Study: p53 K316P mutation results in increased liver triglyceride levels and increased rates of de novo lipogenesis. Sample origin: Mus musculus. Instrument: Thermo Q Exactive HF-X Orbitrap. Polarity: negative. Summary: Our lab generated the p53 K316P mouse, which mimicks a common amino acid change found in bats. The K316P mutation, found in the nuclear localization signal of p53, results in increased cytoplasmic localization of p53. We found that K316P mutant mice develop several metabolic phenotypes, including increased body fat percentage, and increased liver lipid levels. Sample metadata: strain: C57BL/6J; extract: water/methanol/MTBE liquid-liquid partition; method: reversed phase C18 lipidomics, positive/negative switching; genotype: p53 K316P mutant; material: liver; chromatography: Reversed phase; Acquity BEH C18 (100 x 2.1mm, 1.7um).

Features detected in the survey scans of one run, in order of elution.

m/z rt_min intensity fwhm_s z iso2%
675.7027 14.65 1.3e5 18 - -
501.0366 14.65 1.1e5 45 - -
475.0202 14.65 9.9e4 16 - -
483.0463 14.65 9.7e4 13 - -
448.9861 14.65 9.6e4 19 - -
368.9793 14.65 8.9e4 31 - -
305.0227 14.65 8.9e4 14 - -
593.0231 14.65 8.4e4 12 - -
316.9842 14.67 1.3e5 55 - -
312.9916 14.67 1.2e5 19 - -
323.0134 14.67 1.2e5 57 - -
371.0139 14.67 1.2e5 16 - -
439.0189 14.67 9.6e4 14 - -
584.9985 14.67 9.6e4 15 - -
457.0297 14.67 8.9e4 19 - -
409.0297 14.67 6.2e4 8 - -
297.2437 14.70 1.4e5 50 - -
490.9954 14.70 1.2e5 36 - -
683.0435 14.70 1.2e5 11 - -
362.9889 14.70 1.1e5 39 - -
511.0199 14.70 1.1e5 30 - -
427.0198 14.70 1.0e5 50 - -
329.0033 14.70 9.0e4 11 - -
263.0122 14.70 8.0e4 25 - -
903.7677 14.72 5.8e5 5 1 -
929.7840 14.72 4.4e5 8 1 -
249.9783 14.72 1.8e5 86 - -
254.9865 14.72 1.8e5 105 - -
549.0175 14.72 1.4e5 28 - -
1865.9421 14.72 1.4e5 19 - -
1433.0308 14.72 1.3e5 13 - -
243.1797 14.72 1.1e5 10 - -
861.6239 14.72 9.7e4 12 - -
476.9978 14.72 9.4e4 10 - -
264.1585 14.72 8.1e4 14 - -
1511.0764 14.74 1.5e5 24 - -
724.9888 14.74 1.4e5 5 2 -
247.0000 14.74 1.3e5 58 - -
547.0013 14.74 1.3e5 11 - -
468.9920 14.74 1.3e5 34 - -
340.9843 14.74 1.3e5 68 - -
419.0130 14.74 1.2e5 62 - -
565.0498 14.74 1.2e5 19 - -
521.0234 14.74 1.1e5 12 - -
328.9843 14.74 1.1e5 23 - -
524.9979 14.74 1.0e5 22 - -
351.0069 14.74 9.7e4 36 - -
387.0072 14.74 9.2e4 32 - -
444.9926 14.74 9.1e4 30 - -
349.0097 14.74 8.9e4 11 - -
365.0236 14.74 8.4e4 26 - -
1111.9377 14.76 5.0e5 7 1 33
898.1062 14.76 3.5e5 30 - -
862.5790 14.76 2.5e5 13 - -
415.0015 14.76 1.3e5 45 - -
511.0394 14.76 1.2e5 57 - -
512.9980 14.76 1.2e5 28 - -
244.9845 14.76 1.1e5 39 - -
276.9914 14.76 1.1e5 51 - -
296.9972 14.76 1.1e5 40 - -
535.0014 14.76 1.1e5 26 - -
433.0295 14.76 1.1e5 12 - -
337.0097 14.76 9.0e4 9 - -
529.0104 14.76 8.7e4 8 - -
229.0734 14.76 7.3e4 19 - -
1536.0911 14.79 3.6e5 12 1 56
1717.2487 14.79 2.9e5 27 - -
1418.1027 14.79 2.7e5 8 1 -
918.8519 14.79 2.5e5 5 - -
412.9863 14.79 1.2e5 12 - -
550.9954 14.79 9.6e4 16 - -
369.0360 14.79 9.2e4 22 - -
473.0232 14.79 8.3e4 17 - -
1566.9645 14.81 1.7e5 38 - -
1423.9638 14.81 1.6e5 18 - -
302.2201 14.81 1.6e5 8 - -
519.0270 14.81 1.3e5 11 - -
218.7191 14.81 1.2e5 16 - -
502.9955 14.81 1.1e5 17 - -
283.0007 14.81 1.0e5 20 - -
431.0325 14.81 1.0e5 31 - -
565.0114 14.81 9.9e4 32 - -
228.9466 14.81 7.0e4 21 - -
248.9606 14.83 2.4e5 13 - -
517.0112 14.83 1.3e5 35 - -
531.0268 14.83 1.1e5 52 - -
1699.2301 14.83 1.1e5 12 - -
1431.0171 14.83 9.6e4 8 - -
485.0239 14.83 8.9e4 21 - -
482.9890 14.83 8.5e4 5 - -
457.0301 14.83 7.7e4 15 - -
408.9923 14.85 1.8e5 13 - -
1476.9992 14.85 1.8e5 13 - -
1265.9824 14.85 1.6e5 59 - -
587.0147 14.85 1.5e5 36 - -
1217.8329 14.85 1.5e5 31 - -
248.9960 14.85 1.4e5 66 - -
591.6097 14.85 1.2e5 27 - -
501.0372 14.85 1.1e5 8 - -
377.0044 14.85 1.1e5 47 - -
398.2309 14.85 1.1e5 32 - -
218.9882 14.85 8.6e4 6 - -
373.0694 14.85 6.5e4 16 - -
863.5560 14.87 3.0e5 8 - -
1470.9517 14.87 2.4e5 21 - -
1765.9493 14.87 2.0e5 66 - -
1012.0443 14.87 1.9e5 7 - -
1472.9645 14.87 1.8e5 20 - -
555.0084 14.87 1.6e5 28 - -
374.9886 14.87 1.4e5 111 - -
744.5563 14.87 1.4e5 12 - -
347.0129 14.87 1.4e5 108 - -
541.0312 14.87 1.3e5 13 - -
601.0309 14.87 1.2e5 27 - -
470.9887 14.87 1.2e5 35 - -
831.6605 14.87 1.1e5 20 - -
454.9954 14.87 1.1e5 49 - -
1455.0115 14.87 1.1e5 17 - -
424.9862 14.87 1.1e5 22 - -
527.0152 14.87 1.0e5 8 - -
862.5601 14.87 1.0e5 7 - -
514.9954 14.87 9.5e4 24 - -
1716.2470 14.90 2.8e5 24 - -
863.6096 14.90 2.0e5 8 - -
485.2796 14.90 2.0e5 40 - -
1718.2499 14.90 1.6e5 26 - -
308.9978 14.90 1.4e5 81 - -
861.6128 14.90 1.4e5 8 - -
280.9399 14.90 1.3e5 11 - -
379.0008 14.90 1.2e5 66 - -
421.2271 14.90 1.2e5 28 - -
515.0144 14.90 1.1e5 44 - -
1424.9673 14.90 9.8e4 11 - -
759.7985 14.90 8.9e4 15 - -
262.9944 14.90 6.9e4 13 - -
958.8830 14.92 7.8e5 8 1 29
1799.1141 14.92 6.1e5 8 1 30
1065.9337 14.92 5.3e5 7 1 -
423.0076 14.92 1.8e5 39 - -
948.8549 14.92 1.7e5 5 - -
401.0038 14.92 1.4e5 96 - -
1466.9743 14.92 1.4e5 25 - -
382.9950 14.92 1.3e5 31 - -
259.0175 14.92 1.2e5 43 - -
367.0007 14.92 1.2e5 28 - -
279.1640 14.92 1.2e5 9 - -
1666.9603 14.92 1.1e5 8 - -
333.0170 14.92 9.9e4 21 - -
489.0363 14.92 9.7e4 13 - -
447.0270 14.92 9.5e4 52 - -
463.0204 14.92 8.2e4 12 - -
377.0230 14.92 7.5e4 11 - -
1779.2037 14.94 2.4e5 35 - -
333.1358 14.94 1.5e5 144 - -
461.0042 14.94 1.3e5 42 - -
426.9825 14.94 1.3e5 70 - -
805.5802 14.94 1.0e5 15 - -
384.9912 14.94 9.9e4 17 - -
543.0470 14.94 9.1e4 19 - -
282.9815 14.94 8.4e4 13 - -
561.0376 14.94 7.9e4 15 - -
1539.1081 14.96 2.0e5 11 - -
292.9839 14.96 1.3e5 52 - -
1724.2494 14.96 1.0e5 12 1 -
897.6037 14.99 3.1e5 15 - -
302.2056 14.99 1.9e5 16 - -
890.1028 14.99 1.3e5 32 - -
372.9911 14.99 1.2e5 29 - -
513.0362 14.99 1.1e5 27 - -
317.0031 14.99 1.0e5 58 - -
427.0196 14.99 8.2e4 27 - -
473.0431 14.99 8.1e4 5 - -
295.0007 14.99 7.9e4 12 - -
387.0261 15.01 1.5e5 73 - -
204.9891 15.01 1.3e5 53 - -
442.9946 15.01 1.1e5 116 - -
354.9814 15.01 1.1e5 29 - -
403.0013 15.01 1.1e5 37 - -
381.0160 15.01 1.0e5 19 - -
266.9867 15.03 2.3e5 141 - -
545.0050 15.03 1.2e5 43 - -
367.0193 15.03 1.1e5 38 - -
334.9942 15.03 1.1e5 23 - -
489.0171 15.03 1.0e5 21 - -
312.9916 15.03 1.0e5 20 - -
449.0041 15.03 9.1e4 31 - -
680.0345 15.03 6.4e4 7 - -
419.0326 15.05 1.5e5 27 - -
375.0067 15.05 1.3e5 83 - -
365.0043 15.05 1.2e5 84 - -
302.9874 15.05 1.2e5 43 - -
535.0018 15.05 1.2e5 12 - -
491.0139 15.05 1.1e5 16 - -
297.2436 15.05 1.0e5 12 - -
515.0531 15.05 9.9e4 5 - -
386.9881 15.05 9.6e4 16 - -
499.0019 15.05 9.0e4 25 - -
475.0194 15.05 8.6e4 13 - -
231.0052 15.05 8.5e4 16 - -
269.0025 15.05 7.0e4 11 - -
355.0202 15.07 1.4e5 72 - -
551.0341 15.07 1.3e5 35 - -
493.0304 15.07 1.2e5 11 - -
605.6253 15.07 1.2e5 31 - -
316.9842 15.07 1.2e5 17 - -
303.0072 15.07 1.1e5 17 - -
310.9940 15.07 1.0e5 36 - -
417.0168 15.07 1.0e5 28 - -
498.0996 15.07 9.7e4 16 - -
539.0337 15.07 9.2e4 12 - -
233.0041 15.07 9.1e4 9 - -
359.0134 15.07 8.1e4 7 - -
311.0126 15.07 7.7e4 8 - -
337.0298 15.07 7.6e4 8 - -
271.0008 15.07 7.2e4 12 - -
313.0094 15.07 7.1e4 16 - -
455.0139 15.09 1.7e5 42 - -
579.0501 15.09 1.5e5 13 - -
583.0405 15.09 1.3e5 28 - -
316.9481 15.09 1.3e5 9 - -
651.0281 15.09 1.2e5 11 - -
326.9885 15.09 1.2e5 107 - -
1185.8353 15.09 1.2e5 58 - -
346.9941 15.09 1.1e5 35 - -
503.0149 15.09 1.1e5 5 - -
355.0002 15.09 9.8e4 17 - -
259.0007 15.09 9.8e4 33 - -
218.9883 15.09 9.4e4 13 - -
385.0105 15.09 9.2e4 12 - -
288.9914 15.09 9.0e4 29 - -
404.9980 15.09 8.6e4 13 - -
252.9904 15.09 8.0e4 5 - -
507.0079 15.09 7.6e4 5 - -
387.1210 15.12 1.7e5 30 - -
862.5423 15.12 1.6e5 11 - -
377.0863 15.12 1.5e5 43 - -
218.7205 15.12 1.4e5 25 - -
483.0079 15.12 1.3e5 86 - -
361.0100 15.12 1.2e5 51 - -
533.0431 15.12 1.1e5 13 - -
382.9952 15.12 1.1e5 31 - -
547.0018 15.12 1.0e5 12 - -
932.8669 15.14 2.1e5 7 - -
1554.1501 15.14 1.7e5 8 1 -
319.0000 15.14 1.5e5 77 - -
354.2043 15.14 1.4e5 35 - -
485.0047 15.14 1.3e5 33 - -
392.9978 15.14 1.3e5 59 - -
425.0042 15.14 1.1e5 93 - -
1818.1903 15.14 1.1e5 24 - -
572.9982 15.14 1.0e5 18 - -
511.0011 15.14 1.0e5 9 - -
342.9819 15.14 9.2e4 35 - -
863.5469 15.16 4.1e5 17 - -
302.2202 15.16 1.7e5 7 - -
421.0112 15.16 1.4e5 20 - -
488.9983 15.16 1.2e5 11 - -
648.0476 15.16 9.4e4 12 - -
438.9830 15.16 7.3e4 27 - -
396.9915 15.19 1.2e5 21 - -
683.0448 15.19 1.0e5 25 - -
1947.9146 15.19 9.9e4 15 - -
521.0235 15.19 9.7e4 13 - -
344.9795 15.19 8.1e4 19 - -
1344.1959 15.21 2.3e5 5 - -
280.9398 15.21 2.1e5 51 - -
633.6567 15.21 1.9e5 48 - -
1342.1855 15.21 1.7e5 7 - -
794.5713 15.21 1.3e5 7 - -
569.0240 15.21 1.3e5 48 - -
502.9955 15.21 1.2e5 31 - -
481.0104 15.21 1.1e5 35 - -
470.9891 15.21 1.1e5 17 - -
419.0129 15.21 1.1e5 19 - -
587.0149 15.21 1.1e5 12 - -
240.9898 15.21 8.5e4 20 - -
398.9884 15.21 8.2e4 7 - -
1113.0163 15.23 2.9e5 7 1 -
619.6409 15.23 2.0e5 33 1 -
768.5507 15.23 1.9e5 111 - -
283.2645 15.23 1.5e5 32 - -
744.5559 15.23 1.1e5 10 - -
675.4976 15.23 1.1e5 7 - -
851.5659 15.23 9.8e4 11 - -
393.0164 15.23 9.6e4 31 - -
361.1666 15.23 9.5e4 13 - -
960.8992 15.25 6.6e5 7 1 -
1075.0744 15.25 1.9e5 53 - -
267.1441 15.25 1.8e5 89 - -
827.5656 15.25 1.5e5 13 - -
323.1067 15.25 1.1e5 12 - -
669.4583 15.25 1.1e5 9 - -
465.3050 15.25 9.5e4 8 - -
1800.1169 15.27 4.0e5 21 - -
350.1259 15.27 1.9e5 40 - -
861.6188 15.27 1.3e5 19 - -
232.9843 15.27 1.0e5 25 - -
352.9850 15.27 9.7e4 48 - -
801.8453 15.30 1.3e5 35 - -
447.0078 15.30 1.2e5 113 - -
565.0116 15.30 1.1e5 25 - -
1780.2090 15.30 1.1e5 7 - -
329.0033 15.30 8.1e4 7 - -
407.0135 15.30 8.0e4 12 - -
863.6174 15.32 1.5e5 19 - -
902.6137 15.32 1.5e5 28 - -
519.0270 15.32 1.2e5 19 - -
444.9918 15.32 1.0e5 12 - -
1596.2534 15.34 1.9e5 5 - -
351.0067 15.34 1.3e5 8 - -
591.0270 15.34 1.3e5 13 - -
451.0193 15.34 1.2e5 16 - -
383.0135 15.34 9.8e4 8 - -
427.0008 15.34 9.7e4 27 - -
283.0006 15.34 9.6e4 11 - -
495.0073 15.37 1.2e5 12 - -
533.0048 15.37 1.2e5 16 - -
247.0001 15.37 1.1e5 16 - -
867.0831 15.37 9.7e4 20 - -
282.9815 15.37 9.3e4 9 - -
399.0063 15.37 9.1e4 20 - -
863.5283 15.39 4.6e5 19 - -
302.2067 15.39 1.4e5 9 - -
1198.8184 15.39 1.4e5 68 - -
501.0358 15.39 1.0e5 10 - -
500.9985 15.39 1.0e5 9 - -
394.9762 15.39 9.4e4 9 - -
280.9847 15.39 8.3e4 15 - -
298.1563 15.39 7.0e4 6 - -
862.5829 15.41 3.2e5 19 1 -
322.9933 15.41 1.8e5 32 - -
455.0139 15.41 1.5e5 20 - -
1455.2089 15.41 1.5e5 6 1 -
316.9840 15.41 1.5e5 93 - -
406.9950 15.41 1.2e5 64 - -
490.9951 15.41 1.2e5 24 - -
1478.0067 15.41 1.1e5 13 - -
378.1571 15.41 1.0e5 27 - -
364.9843 15.41 1.0e5 8 - -
508.9854 15.41 1.0e5 28 - -
397.0101 15.41 9.4e4 9 - -
512.9978 15.41 9.3e4 39 - -
367.0006 15.41 8.0e4 15 - -
862.6287 15.43 3.2e5 15 - -
236.9958 15.43 1.2e5 50 - -
439.0196 15.43 1.2e5 36 - -
479.0142 15.43 1.2e5 27 - -
480.9922 15.43 1.1e5 12 - -
648.0487 15.43 1.0e5 8 - -
328.9843 15.43 9.2e4 11 - -
540.9930 15.43 8.6e4 13 - -
511.0017 15.43 8.2e4 10 - -
1717.5410 15.45 1.6e5 31 - -
370.9946 15.45 1.0e5 5 - -
386.9881 15.45 8.9e4 12 - -
831.5976 15.47 1.7e5 56 - -
421.0108 15.47 1.2e5 22 - -
573.3324 15.47 1.1e5 10 - -
305.0029 15.47 1.0e5 19 - -
420.9920 15.47 8.9e4 27 - -
1423.9594 15.50 1.3e5 22 - -
862.5421 15.50 1.3e5 8 - -
648.6759 15.50 1.2e5 20 - -
365.0042 15.50 1.2e5 22 - -
437.0043 15.50 1.1e5 16 - -
340.9844 15.50 9.9e4 43 - -
315.0074 15.50 8.7e4 17 - -
290.9872 15.50 8.6e4 15 - -
417.0172 15.50 8.5e4 15 - -
1778.1992 15.52 2.4e5 27 - -
1141.0455 15.52 1.7e5 10 - -
903.1161 15.52 1.6e5 24 - -
336.9914 15.52 8.7e4 8 - -
302.2199 15.54 1.8e5 8 - -
1476.9963 15.54 1.3e5 16 - -
448.9855 15.54 1.2e5 19 - -
523.0015 15.54 1.2e5 18 - -
524.9979 15.54 9.5e4 12 - -
661.6882 15.56 2.8e5 24 1 -
831.6618 15.56 1.2e5 44 - -
449.0047 15.56 1.1e5 23 - -
587.0141 15.56 1.0e5 14 - -
282.9815 15.56 9.7e4 12 - -
326.1880 15.59 3.2e5 166 - -
609.5584 15.59 1.3e5 20 - -
1566.9664 15.59 1.2e5 38 - -
669.0186 15.59 1.1e5 11 - -
257.0043 15.59 1.0e5 62 - -
310.9935 15.59 9.8e4 23 - -
299.2594 15.59 7.1e4 8 - -
889.1005 15.61 5.1e5 86 1 -
886.5547 15.61 2.1e5 82 - -
647.6724 15.61 1.8e5 41 - -
439.0014 15.61 1.3e5 47 - -
783.5009 15.61 1.1e5 11 - -
496.0996 15.61 9.9e4 23 - -
697.4861 15.61 8.4e4 16 - -
451.0195 15.61 8.3e4 11 - -
864.5224 15.63 1.5e5 5 - -
396.9913 15.63 1.4e5 11 - -
